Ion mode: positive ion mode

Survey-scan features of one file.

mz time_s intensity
186.955 3 2.3e1
145.929 3 2.7e1
143.958 6 2.0e1
112.958 7 1.4e1
128.949 8 3.7e1
130.965 13 4.4e1
143.958 14 2.1e1
142.962 14 1.3e1
186.949 15 1.8e1
117.934 16 2.7e1
118.942 16 1.2e1
128.950 18 3.0e1
158.001 19 1.7e1
118.939 19 1.4e1
186.956 22 2.2e1
130.966 24 3.9e1
118.944 24 1.4e1
145.922 25 1.6e1
117.935 28 2.6e1
145.933 28 2.4e1
135.947 28 1.6e1
143.959 30 2.1e1
142.960 30 1.6e1
139.970 30 1.1e1
145.929 32 2.1e1
128.951 32 4.3e1
130.971 33 3.5e1
158.005 36 1.8e1
102.014 36 1.3e1
158.963 37 6.3e1
130.967 37 3.5e1
143.954 38 1.9e1
145.929 39 2.6e1
146.164 41 4.1e1
644.863 42 6.9e1
296.942 42 6.0e1
496.902 42 5.9e1
611.887 42 5.2e1
867.826 42 3.5e1
682.825 42 3.3e1
870.812 42 3.2e1
149.953 42 3.1e1
498.902 43 6.9e1
441.870 43 5.7e1
700.791 43 5.7e1
243.013 43 5.6e1
555.853 43 5.0e1
557.850 43 4.7e1
582.889 43 4.7e1
110.263 43 4.6e1
481.854 43 4.2e1
583.894 43 4.0e1
297.939 43 3.9e1
298.939 43 3.8e1
170.067 43 3.6e1
482.853 43 3.3e1
152.039 43 3.2e1
898.805 43 2.5e1
654.838 43 1.9e1
255.940 43 6.6e1
100.025 43 5.9e1
123.040 43 3.6e1
752.850 43 3.5e1
224.908 43 3.3e1
105.004 43 3.0e1
116.988 43 3.0e1
203.974 43 2.8e1
454.889 43 2.6e1
153.033 43 2.5e1
110.309 43 2.1e1
127.024 43 1.7e1
355.934 43 1.7e1
151.952 43 1.7e1
215.914 44 4.9e1
132.996 44 3.1e1
267.929 44 2.2e1
703.768 44 2.1e1
462.759 46 6.7e1
1096.392 48 5.8e1
816.595 50 5.7e1
176.893 50 4.4e1
133.061 51 6.4e1
298.996 51 4.2e1
149.064 51 6.4e1
120.066 51 5.4e1
131.054 51 5.0e1
570.822 51 2.0e1
252.974 52 6.0e1
336.940 52 3.6e1
388.902 52 3.3e1
197.006 53 6.5e1
439.140 53 6.2e1
177.064 53 4.2e1
427.095 55 3.5e1
109.030 55 5.1e1
146.093 56 6.7e1
784.203 56 6.6e1
217.127 56 5.4e1
1125.312 56 5.3e1
696.212 56 4.1e1
673.170 56 4.1e1
558.071 56 3.4e1
115.038 56 3.3e1
351.071 56 2.6e1
106.046 56 2.2e1
525.659 56 2.1e1
448.162 56 6.5e1
364.064 56 5.4e1
739.143 56 4.8e1
247.046 57 6.8e1
229.154 57 7.1e1
805.174 57 4.6e1
861.123 58 4.4e1
499.107 58 3.5e1
509.024 58 3.0e1
455.009 58 3.8e1
623.049 59 7.0e1
518.014 59 3.3e1
463.063 59 3.1e1
518.996 59 4.8e1
897.053 59 3.8e1
227.017 59 2.9e1
143.035 60 1.1e1
174.892 60 4.5e1
652.918 60 3.7e1
797.118 60 3.0e1
212.849 61 3.5e1
553.053 61 2.3e1
189.038 61 1.6e1
591.974 62 1.8e1
105.112 62 1.2e1
797.104 63 3.5e1
837.122 63 2.5e1
441.090 63 1.3e1
384.075 63 4.4e1
275.996 64 2.5e1
494.006 64 2.0e1
275.988 64 3.2e1
306.001 64 1.8e1
141.959 64 1.5e1
1065.290 64 1.3e1
113.963 64 1.2e1
495.011 65 4.2e1
145.057 65 1.3e1
264.020 66 3.3e1
490.177 66 1.7e1
115.043 66 1.3e1
189.038 67 2.1e1
531.057 67 2.0e1
348.065 67 1.9e1
553.069 67 1.2e1
517.007 67 3.8e1
205.948 67 2.1e1
105.109 68 1.9e1
530.053 68 1.2e1
277.970 68 4.5e1
230.986 68 2.6e1
147.079 68 2.3e1
157.011 69 3.0e1
324.004 70 1.4e1
130.047 70 4.2e1
113.961 70 1.7e1
231.970 70 1.3e1
393.985 71 1.6e1
134.045 71 1.6e1
150.062 73 1.7e1
543.123 74 5.6e1
325.039 74 6.1e1
362.998 74 5.2e1
129.017 74 3.6e1
130.050 74 3.4e1
276.122 75 5.1e1
130.973 75 1.2e1
113.966 76 1.6e1
396.032 77 2.6e1
127.040 77 2.1e1
145.050 78 1.4e1
101.024 78 1.5e1
460.195 79 4.4e1
261.046 79 3.4e1
386.022 80 4.5e1
219.133 80 1.8e1
124.037 80 4.3e1
161.092 80 4.3e1
129.019 81 5.3e1
230.989 81 3.6e1
157.013 81 2.9e1
102.053 82 1.6e1
134.047 83 1.7e1
134.039 86 1.8e1
104.054 86 4.1e1
128.955 86 1.5e1
269.966 87 1.1e1
189.036 88 1.9e1
130.967 88 1.7e1
277.028 89 5.0e1
427.012 89 1.3e1
141.017 90 3.6e1
125.022 90 3.3e1
452.985 90 2.8e1
113.027 90 5.2e1
143.034 90 4.5e1
222.059 90 4.1e1
134.045 90 1.2e1
147.027 91 4.2e1
589.064 91 2.2e1
130.016 91 1.4e1
407.030 91 4.7e1
189.124 91 3.1e1
391.973 91 2.9e1
201.956 91 2.2e1
287.973 92 2.1e1
175.112 92 2.3e1
348.066 93 3.4e1
229.152 93 5.8e1
148.061 93 2.1e1
291.954 95 1.4e1
104.108 96 3.1e1
143.959 96 1.2e1
228.968 99 2.9e1
113.964 99 2.0e1
127.039 101 1.7e1
117.933 102 1.2e1
141.959 103 4.9e1
130.969 103 2.5e1
128.950 104 2.4e1
277.024 106 1.8e1
385.077 109 5.0e1
190.075 109 1.7e1
139.007 109 1.4e1
514.118 110 6.2e1
104.105 110 1.4e1
148.057 111 2.1e1
297.103 111 1.5e1
219.131 113 4.9e1
666.059 113 6.1e1
189.956 113 2.9e1
409.076 113 1.9e1
217.115 113 1.2e1
241.155 114 6.2e1
119.048 114 5.9e1
538.117 114 4.5e1
275.563 114 2.8e1
289.972 114 6.6e1
152.056 114 6.4e1
221.093 114 2.4e1
247.131 115 3.5e1
113.964 115 3.0e1
159.029 115 2.0e1
279.100 115 1.4e1
233.150 115 3.7e1
189.122 115 3.6e1
247.126 115 3.1e1
114.970 115 1.4e1
170.042 116 6.2e1
322.076 116 2.6e1
169.012 116 3.1e1
142.047 116 2.1e1
169.008 117 4.0e1
260.158 118 6.0e1
128.954 118 2.0e1
357.214 118 1.7e1
121.066 119 3.5e1
219.132 120 4.6e1
130.965 120 2.2e1
318.160 120 1.2e1
311.125 121 2.7e1
215.135 121 1.5e1
780.305 122 3.4e1
116.070 122 5.0e1
447.196 122 1.9e1
193.125 123 2.0e1
134.103 123 1.4e1
370.180 123 1.3e1
261.147 126 5.2e1
239.103 126 2.9e1
143.118 126 1.8e1
241.154 126 3.8e1
128.949 126 2.9e1
229.152 127 6.3e1
130.967 127 3.0e1
288.201 127 1.4e1
141.958 127 5.0e1
215.138 128 1.7e1
422.108 130 1.5e1
260.163 130 1.5e1
203.137 130 4.3e1
568.129 132 3.7e1
203.078 132 3.3e1
574.108 132 1.6e1
113.965 133 4.7e1
158.002 133 2.2e1
128.949 133 2.9e1
150.059 133 2.5e1
102.090 133 1.2e1
150.056 134 2.3e1
491.190 136 3.3e1
538.127 138 6.1e1
293.110 138 2.2e1
109.028 138 1.2e1
141.959 139 4.8e1
130.965 139 3.8e1
303.147 139 2.6e1
189.122 140 6.9e1
128.951 141 3.8e1
112.955 141 1.2e1
102.088 141 1.3e1
215.140 142 3.5e1
141.955 143 5.1e1
111.021 143 1.2e1
318.166 144 3.2e1
179.051 144 2.5e1
186.956 144 2.5e1
459.195 144 2.2e1
121.088 145 1.6e1
459.203 145 2.6e1
111.024 145 1.9e1
171.026 145 1.2e1
321.090 146 2.8e1
305.121 146 2.0e1
179.046 147 1.6e1
120.081 147 1.6e1
130.965 148 3.4e1
158.961 148 7.0e1
432.238 149 1.8e1
116.069 150 2.9e1
219.966 151 4.6e1
180.082 152 1.4e1
149.058 153 6.5e1
166.398 153 4.2e1
107.047 154 3.5e1
746.356 154 2.7e1
389.196 154 2.2e1
188.038 155 3.0e1
745.366 156 6.2e1
338.101 156 2.8e1
130.008 156 1.4e1
434.152 156 5.7e1
113.963 157 5.2e1
141.959 157 4.4e1
215.133 157 2.0e1
398.162 157 1.3e1
308.089 159 6.3e1
369.998 159 5.2e1
137.023 160 2.1e1
433.194 160 2.9e1
128.950 161 3.7e1
184.095 162 1.1e1
259.075 163 1.2e1
111.984 163 1.2e1
130.966 164 4.2e1
279.134 165 6.7e1
111.021 165 2.2e1
246.142 166 5.4e1
158.079 166 2.5e1
111.016 166 1.3e1
516.220 167 4.3e1
259.039 167 3.7e1
330.996 167 3.5e1
247.120 167 1.8e1
171.027 167 1.8e1
159.027 167 3.9e1
157.134 167 2.1e1
322.219 168 2.8e1
141.958 171 4.4e1
275.007 171 2.0e1
114.972 171 1.5e1
132.101 172 3.2e1
111.020 172 1.7e1
401.202 173 2.8e1
816.380 174 2.0e1
235.142 175 5.4e1
244.128 176 1.1e1
158.003 176 2.8e1
135.102 176 2.7e1
186.952 177 2.3e1
359.221 177 2.5e1
229.156 179 3.7e1
154.993 179 1.3e1
157.999 180 2.3e1
111.021 180 2.1e1
102.011 181 1.3e1
136.066 183 1.7e1
116.072 185 1.6e1
186.958 186 2.4e1
130.967 188 3.9e1
116.068 189 1.9e1
113.964 190 6.0e1
158.003 191 2.8e1
186.955 191 2.4e1
159.970 191 1.2e1
531.264 192 1.9e1
141.959 192 4.7e1
190.081 193 2.9e1
209.093 193 2.1e1
111.986 193 1.1e1
420.143 194 3.1e1
295.161 195 3.1e1
166.087 195 2.6e1
115.964 195 1.2e1
